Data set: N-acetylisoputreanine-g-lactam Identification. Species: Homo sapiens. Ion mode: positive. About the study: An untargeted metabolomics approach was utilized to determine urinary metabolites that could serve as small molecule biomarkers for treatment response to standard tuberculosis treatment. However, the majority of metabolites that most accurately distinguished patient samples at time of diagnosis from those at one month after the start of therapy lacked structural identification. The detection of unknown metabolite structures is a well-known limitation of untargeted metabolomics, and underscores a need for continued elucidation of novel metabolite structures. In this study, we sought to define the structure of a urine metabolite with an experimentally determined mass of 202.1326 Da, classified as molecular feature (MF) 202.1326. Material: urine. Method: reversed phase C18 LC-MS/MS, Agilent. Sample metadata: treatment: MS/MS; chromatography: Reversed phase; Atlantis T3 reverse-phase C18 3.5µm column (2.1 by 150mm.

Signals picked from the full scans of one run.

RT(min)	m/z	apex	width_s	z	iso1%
24.91	181.071	2.4e3	33	-	-
24.91	123.063	2.3e3	19	-	-
24.92	168.068	2.1e3	21	-	-
24.92	90.057	1.7e3	19	-	-
24.94	202.050	2.0e3	22	-	-
24.94	131.076	1.3e3	10	-	-
24.96	87.088	2.1e3	7	-	-
24.96	388.983	2.1e3	32	-	-
24.98	61.227	2.1e3	9	-	-
24.98	299.020	1.6e3	7	-	-
24.98	132.965	1.5e3	25	-	-
25.00	388.981	2.3e3	21	-	-
25.00	153.070	2.0e3	7	-	-
25.00	140.063	1.4e3	5	-	-
25.01	105.037	3.0e3	46	-	-
25.01	189.052	2.9e3	50	-	-
25.01	146.083	2.2e3	21	-	-
25.01	222.998	2.0e3	11	-	-
25.01	173.986	1.4e3	21	-	-
25.02	137.073	1.3e3	6	-	-
25.03	218.990	2.1e3	7	-	-
25.03	151.098	1.3e3	13	-	-
25.03	219.209	1.3e3	3	-	-
25.05	195.123	2.5e3	16	-	-
25.05	61.231	2.0e3	5	-	-
25.05	162.969	1.7e3	33	-	-
25.05	239.153	1.7e3	31	-	-
25.05	91.046	1.4e3	7	-	-
25.06	123.016	2.0e3	31	-	-
25.06	222.000	1.5e3	9	-	-
25.07	255.032	2.3e3	48	-	-
25.07	138.057	1.9e3	29	-	-
25.07	113.053	1.8e3	9	-	-
25.08	118.017	2.6e3	38	-	-
25.08	169.991	1.7e3	60	-	-
25.08	217.192	1.5e3	41	-	-
25.09	154.066	1.4e3	11	-	-
25.10	158.973	2.3e3	31	-	-
25.11	189.056	2.6e3	5	-	-
25.11	230.997	1.3e3	5	-	-
25.13	219.997	1.6e3	22	-	-
25.15	476.313	2.0e3	11	1	34
25.15	138.060	1.9e3	5	-	-
25.16	195.000	2.5e3	21	-	-
25.16	87.088	2.4e3	13	-	-
25.16	97.044	1.4e3	5	-	-
25.17	160.144	2.0e3	7	-	-
25.17	113.059	1.6e3	5	-	-
25.19	207.113	2.6e3	32	-	-
25.19	102.051	2.4e3	35	-	-
25.19	130.095	2.3e3	11	-	-
25.20	131.984	2.0e3	33	-	-
25.20	129.016	1.8e3	19	-	-
25.20	204.127	1.8e3	9	-	-
25.20	129.101	1.8e3	5	-	-
25.21	152.102	2.9e3	29	-	-
25.21	113.054	2.1e3	3	-	-
25.22	100.419	2.4e3	8	-	-
25.22	153.073	1.9e3	9	-	-
25.23	130.086	2.3e3	5	-	-
25.23	222.994	2.1e3	5	-	-
25.23	130.115	1.7e3	5	-	-
25.23	137.075	1.5e3	9	-	-
25.23	379.025	1.4e3	46	-	-
25.25	201.160	2.5e3	33	-	-
25.26	90.057	2.1e3	66	-	-
25.27	195.004	2.4e3	5	-	-
25.27	202.053	1.6e3	8	-	-
25.28	146.978	1.4e3	17	-	-
25.29	133.106	2.4e3	38	-	-
25.30	173.081	1.3e3	9	-	-
25.31	140.060	2.0e3	19	-	-
25.32	153.074	1.9e3	11	-	-
25.32	218.987	1.8e3	6	-	-
25.32	433.040	1.6e3	5	-	-
25.32	230.997	1.5e3	7	-	-
25.32	239.149	1.4e3	7	-	-
25.33	84.029	2.5e3	7	-	-
25.33	87.087	1.8e3	7	-	-
25.33	160.145	1.6e3	8	-	-
25.34	146.084	2.1e3	6	-	-
25.34	201.017	1.5e3	15	-	-
25.34	101.235	1.4e3	7	-	-
25.36	102.051	2.8e3	17	-	-
25.37	222.997	2.0e3	10	-	-
25.38	211.115	1.6e3	9	-	-
25.40	202.049	1.8e3	11	-	-
25.41	129.102	2.4e3	11	-	-
25.41	219.999	1.5e3	12	-	-
25.42	61.300	1.6e3	3	-	-
25.42	173.084	1.4e3	5	-	-
25.43	144.103	2.7e3	15	-	-
25.43	230.997	1.6e3	4	-	-
25.43	257.033	1.3e3	8	-	-
25.44	173.988	1.5e3	17	-	-
25.46	130.092	2.4e3	12	-	-
25.47	194.999	2.4e3	16	-	-
25.48	239.152	1.6e3	21	-	-
25.48	219.996	1.5e3	4	-	-
25.48	91.043	1.5e3	4	-	-
25.49	98.996	1.9e3	21	-	-
25.49	172.046	1.4e3	16	-	-
25.50	146.984	1.4e3	7	-	-
25.51	183.147	2.1e3	56	-	-
25.53	131.983	1.9e3	17	-	-
25.53	140.058	1.6e3	11	-	-
25.53	111.055	1.3e3	5	-	-
25.54	116.974	1.4e3	46	-	-
25.54	132.967	1.4e3	17	-	-
25.55	130.086	2.3e3	8	-	-
25.55	158.973	2.0e3	12	-	-
25.55	433.046	1.7e3	18	-	-
25.55	159.015	1.6e3	13	-	-
25.57	130.116	1.6e3	6	-	-
25.58	195.006	2.3e3	7	-	-
25.58	98.061	1.6e3	17	-	-
25.58	219.996	1.6e3	12	-	-
25.59	105.036	2.5e3	7	-	-
25.59	202.052	1.9e3	33	-	-
25.59	162.968	1.6e3	61	-	-
25.59	379.030	1.4e3	14	-	-
25.59	232.993	1.4e3	16	-	-
25.60	218.975	2.2e3	9	-	-
25.60	141.104	1.9e3	11	-	-
25.61	87.089	2.3e3	27	-	-
25.61	100.935	1.9e3	34	-	-
25.61	127.042	1.5e3	11	-	-
25.63	123.061	2.2e3	5	-	-
25.64	146.084	2.4e3	25	-	-
25.64	89.063	1.7e3	29	-	-
25.64	61.281	1.6e3	7	-	-
25.64	101.234	1.4e3	27	-	-
25.65	129.104	2.2e3	11	-	-
25.65	211.112	1.4e3	6	-	-
25.67	173.081	1.6e3	11	-	-
25.68	176.995	2.5e3	60	-	-
25.68	100.520	1.7e3	3	-	-
25.69	230.996	1.9e3	13	-	-
25.69	119.087	1.5e3	9	-	-
25.69	86.994	1.5e3	245	-	-
25.69	140.062	1.4e3	9	-	-
25.69	60.052	1.3e3	40	-	-
25.70	218.978	2.3e3	16	-	-
25.70	123.064	2.0e3	5	-	-
25.71	105.041	2.3e3	5	-	-
25.71	91.041	1.7e3	17	-	-
25.72	241.070	2.9e3	9	-	-
25.72	129.101	2.2e3	9	-	-
25.72	220.000	1.4e3	7	-	-
25.73	153.070	1.8e3	9	-	-
25.74	98.995	1.8e3	10	-	-
25.75	195.001	3.0e3	19	-	-
25.75	102.052	3.0e3	55	-	-
25.75	255.032	2.9e3	15	-	-
25.75	195.122	2.4e3	33	-	-
25.75	520.337	1.6e3	6	-	-
25.77	131.984	2.0e3	11	-	-
25.77	137.073	1.4e3	11	-	-
25.78	160.097	2.1e3	90	-	-
25.78	89.064	1.9e3	15	-	-
25.79	239.150	1.6e3	10	-	-
25.80	138.058	2.0e3	36	-	-
25.80	132.963	1.4e3	10	-	-
25.81	129.016	2.0e3	7	-	-
25.82	168.962	2.3e3	41	-	-
25.83	129.057	2.9e3	9	-	-
25.83	161.084	1.9e3	18	-	-
25.83	126.054	1.3e3	8	-	-
25.84	218.976	2.5e3	7	-	-
25.84	201.161	2.3e3	4	1	19
25.85	87.087	2.0e3	6	-	-
25.85	222.000	1.6e3	17	-	-
25.85	111.055	1.4e3	20	-	-
25.85	119.090	1.3e3	4	-	-
25.86	125.043	2.8e3	5	-	-
25.86	91.044	1.4e3	9	-	-
25.86	146.980	1.4e3	21	-	-
25.86	101.232	1.3e3	5	-	-
25.88	239.152	1.5e3	3	-	-
25.89	129.104	2.4e3	7	-	-
25.90	123.015	1.9e3	34	-	-
25.90	433.044	1.7e3	38	-	-
25.91	99.091	2.4e3	125	-	-
25.92	201.161	2.5e3	9	-	-
25.92	126.940	1.8e3	50	-	-
25.92	219.997	1.4e3	20	-	-
25.93	159.014	1.4e3	10	-	-
25.93	173.082	1.4e3	7	-	-
25.94	195.121	2.2e3	11	-	-
25.94	183.147	2.0e3	18	-	-
25.94	61.280	1.7e3	12	-	-
25.94	98.061	1.3e3	15	-	-
25.95	61.336	1.3e3	8	-	-
25.95	173.987	1.3e3	5	-	-
25.95	101.236	1.3e3	9	-	-
25.96	131.982	2.0e3	10	-	-
25.96	217.192	1.6e3	53	-	-
25.96	169.990	1.5e3	18	-	-
25.98	222.992	2.5e3	5	-	-
25.98	232.991	2.0e3	16	-	-
25.99	130.092	2.6e3	3	-	-
25.99	202.050	1.9e3	18	-	-
25.99	91.042	1.5e3	19	-	-
25.99	119.085	1.4e3	32	-	-
26.00	100.418	2.5e3	13	-	-
26.00	239.149	1.7e3	10	-	-
26.00	101.005	1.5e3	15	-	-
26.01	222.002	1.3e3	6	-	-
26.02	150.940	1.7e3	15	-	-
26.03	168.961	2.5e3	17	-	-
26.03	182.988	2.1e3	30	-	-
26.03	181.066	1.9e3	7	-	-
26.04	86.063	2.5e3	97	-	-
26.05	113.053	2.1e3	11	-	-
26.06	170.960	2.0e3	19	-	-
26.08	133.105	2.5e3	21	-	-
26.08	388.981	2.2e3	11	-	-
26.08	232.991	1.5e3	3	-	-
26.10	112.113	2.3e3	216	-	-
26.10	220.002	1.8e3	5	-	-
26.10	131.984	1.8e3	16	-	-
26.12	379.028	1.5e3	28	-	-
26.13	221.998	1.6e3	17	-	-
26.14	230.995	2.9e3	13	-	-
26.14	255.033	2.5e3	19	-	-
26.14	158.972	2.2e3	30	-	-
26.14	153.074	1.9e3	13	-	-
26.15	201.163	2.6e3	5	-	-
26.15	105.040	2.4e3	13	-	-
26.15	132.966	1.7e3	9	-	-
26.15	61.279	1.6e3	6	-	-
26.15	131.074	1.4e3	16	-	-
26.16	87.090	2.5e3	23	-	-
26.16	130.090	2.4e3	11	-	-
26.19	129.103	2.4e3	7	-	-
26.19	129.018	1.8e3	7	-	-
26.20	73.066	2.1e3	62	-	-
26.20	159.015	1.5e3	15	-	-
26.22	239.150	1.4e3	3	-	-
26.23	172.042	1.6e3	35	-	-
26.24	123.064	2.2e3	11	-	-
26.25	100.417	2.5e3	8	-	-
26.25	130.086	2.3e3	10	-	-
26.25	232.990	2.0e3	7	-	-
26.26	87.087	2.0e3	6	-	-
26.27	152.100	2.9e3	9	-	-
26.29	176.992	2.4e3	6	-	-
26.29	170.959	1.8e3	16	-	-
26.29	153.071	1.7e3	3	-	-
26.30	176.995	2.6e3	6	-	-
26.31	100.396	2.9e3	16	-	-
26.31	160.098	1.6e3	13	-	-
26.32	145.043	3.0e3	9	-	-
26.32	146.084	2.1e3	19	-	-
26.32	105.036	2.0e3	4	-	-
26.34	195.124	2.5e3	19	-	-
26.34	57.070	1.8e3	15	-	-
26.34	61.356	1.3e3	8	-	-
26.35	433.040	2.2e3	11	-	-
26.35	168.069	2.2e3	11	-	-
26.35	183.148	2.0e3	18	-	-
26.35	173.080	1.6e3	7	-	-
26.36	222.983	2.4e3	7	-	-
26.36	160.143	2.0e3	70	-	-
26.36	131.072	1.4e3	6	-	-
26.39	162.966	1.6e3	7	-	-
26.39	132.966	1.4e3	20	-	-
26.39	150.072	1.3e3	7	-	-
26.39	201.015	1.3e3	13	-	-
26.41	116.974	1.6e3	20	-	-
26.41	101.235	1.4e3	21	-	-
26.42	117.959	2.9e3	376	-	-
26.42	239.153	1.9e3	8	-	-
26.42	113.049	1.8e3	9	-	-
26.43	105.038	2.4e3	5	-	-
26.43	433.045	1.8e3	5	-	-
26.43	299.021	1.6e3	7	-	-
26.43	154.066	1.6e3	5	-	-
26.44	195.000	2.9e3	30	-	-
26.44	255.033	2.9e3	21	-	-
26.44	131.071	1.6e3	3	-	-
26.44	257.032	1.4e3	16	-	-
26.44	111.053	1.3e3	4	-	-
26.45	61.225	2.2e3	6	-	-
26.45	87.090	2.2e3	11	-	-
26.45	388.983	2.0e3	16	-	-
26.45	379.028	1.5e3	23	-	-
26.46	176.996	2.2e3	10	-	-
26.46	130.087	2.1e3	5	-	-
26.46	153.075	1.8e3	21	-	-
26.46	150.939	1.6e3	51	-	-
26.47	168.066	2.2e3	25	-	-
26.47	146.080	2.0e3	6	-	-
26.48	105.036	2.3e3	9	-	-
26.48	173.989	1.4e3	4	-	-
26.50	299.023	1.9e3	13	-	-
26.50	101.235	1.5e3	3	-	-
26.51	255.032	2.9e3	35	-	-
26.51	138.058	2.1e3	41	-	-
26.51	379.034	1.3e3	7	-	-
26.52	129.104	2.5e3	28	-	-
26.52	195.122	2.4e3	9	-	-
26.53	102.053	2.6e3	4	-	-
26.53	98.995	2.2e3	7	-	-
26.53	113.054	1.9e3	9	-	-
26.54	117.067	2.8e3	7	-	-
26.54	61.301	1.5e3	7	-	-
26.55	219.996	1.5e3	9	-	-
26.55	177.108	1.4e3	19	-	-
26.55	221.995	1.3e3	7	-	-
26.56	176.993	2.5e3	13	-	-
26.57	111.060	1.3e3	10	-	-
26.58	61.225	2.2e3	13	-	-
26.60	222.987	2.7e3	5	-	-
26.60	73.066	2.3e3	42	-	-
26.60	159.014	1.5e3	12	-	-
26.61	222.979	2.4e3	4	-	-
26.61	162.970	1.6e3	31	-	-
26.62	182.988	2.4e3	39	-	-
26.62	158.972	2.3e3	39	-	-
26.62	183.150	1.9e3	5	-	-
26.62	169.991	1.4e3	66	-	-
26.63	146.084	2.4e3	15	-	-
26.63	123.064	2.0e3	13	-	-
26.64	388.987	2.0e3	5	-	-
26.65	219.209	1.7e3	43	-	-
26.65	173.083	1.5e3	9	-	-
26.66	170.961	2.0e3	34	-	-
26.66	113.051	1.7e3	6	-	-
26.66	146.978	1.3e3	9	-	-
26.67	100.421	2.4e3	9	-	-
26.67	61.231	2.1e3	5	-	-
26.68	105.036	2.3e3	6	-	-
26.68	140.060	1.7e3	5	-	-
26.70	160.095	1.4e3	7	-	-
26.70	217.194	1.4e3	7	-	-
26.70	116.975	1.4e3	8	-	-
26.71	222.985	2.7e3	11	-	-
26.71	195.121	2.3e3	6	-	-
26.71	129.016	1.9e3	27	-	-
26.71	126.941	1.8e3	37	-	-
26.71	90.056	1.8e3	80	-	-
26.72	220.000	1.5e3	15	-	-
26.73	201.161	2.6e3	7	-	-
26.73	101.233	1.3e3	20	-	-
26.74	257.028	1.4e3	7	-	-
26.76	207.113	3.0e3	114	-	-
26.76	91.042	1.8e3	60	-	-
26.77	181.075	2.0e3	7	-	-
26.77	160.100	2.0e3	5	-	-
26.77	158.086	1.4e3	13	-	-
26.78	98.994	2.3e3	23	-	-
26.78	99.092	1.8e3	7	-	-
26.78	211.111	1.3e3	4	-	-
26.79	137.077	1.5e3	11	-	-
26.79	201.013	1.5e3	31	-	-
26.81	195.001	2.9e3	26	-	-
26.81	170.964	1.5e3	7	-	-
26.81	119.086	1.3e3	31	-	-
26.82	160.143	1.9e3	27	-	-
26.83	299.024	1.7e3	11	-	-
26.84	168.069	2.1e3	17	-	-
26.85	105.036	2.4e3	11	-	-
26.85	129.103	2.4e3	7	-	-
26.85	133.106	2.1e3	7	-	-
26.85	116.973	1.5e3	15	-	-
26.87	146.980	1.4e3	5	-	-
26.88	117.958	2.4e3	9	-	-
26.88	221.998	1.7e3	7	-	-
26.88	140.057	1.5e3	7	-	-
26.88	219.996	1.4e3	8	-	-
26.88	159.015	1.4e3	8	-	-
26.89	195.122	2.3e3	20	-	-
26.89	132.965	1.5e3	12	-	-
26.89	184.986	1.5e3	7	-	-
26.89	119.089	1.3e3	8	-	-
26.91	142.120	2.2e3	15	-	-
26.91	299.020	1.7e3	6	-	-
26.91	129.059	1.6e3	9	-	-
26.92	102.048	2.8e3	9	-	-
26.92	182.988	2.6e3	6	-	-
26.92	168.068	2.5e3	31	-	-
26.92	388.982	2.3e3	28	-	-
26.92	61.226	2.2e3	8	-	-
26.92	87.089	2.1e3	27	-	-
26.92	158.190	1.9e3	9	-	-
26.93	123.015	1.9e3	68	-	-
26.93	126.054	1.5e3	23	-	-
26.93	379.026	1.4e3	15	-	-
26.94	211.115	1.4e3	11	-	-
26.95	133.104	2.9e3	49	-	-
26.96	222.986	3.0e3	14	-	-
26.96	163.044	3.0e3	31	-	-
26.96	100.420	2.5e3	14	-	-
26.96	183.146	1.7e3	4	-	-
26.96	196.997	1.4e3	29	-	-
26.96	217.189	1.4e3	9	-	-
26.97	125.041	3.0e3	33	-	-
26.97	153.074	1.7e3	11	-	-
26.97	163.129	1.6e3	13	-	-
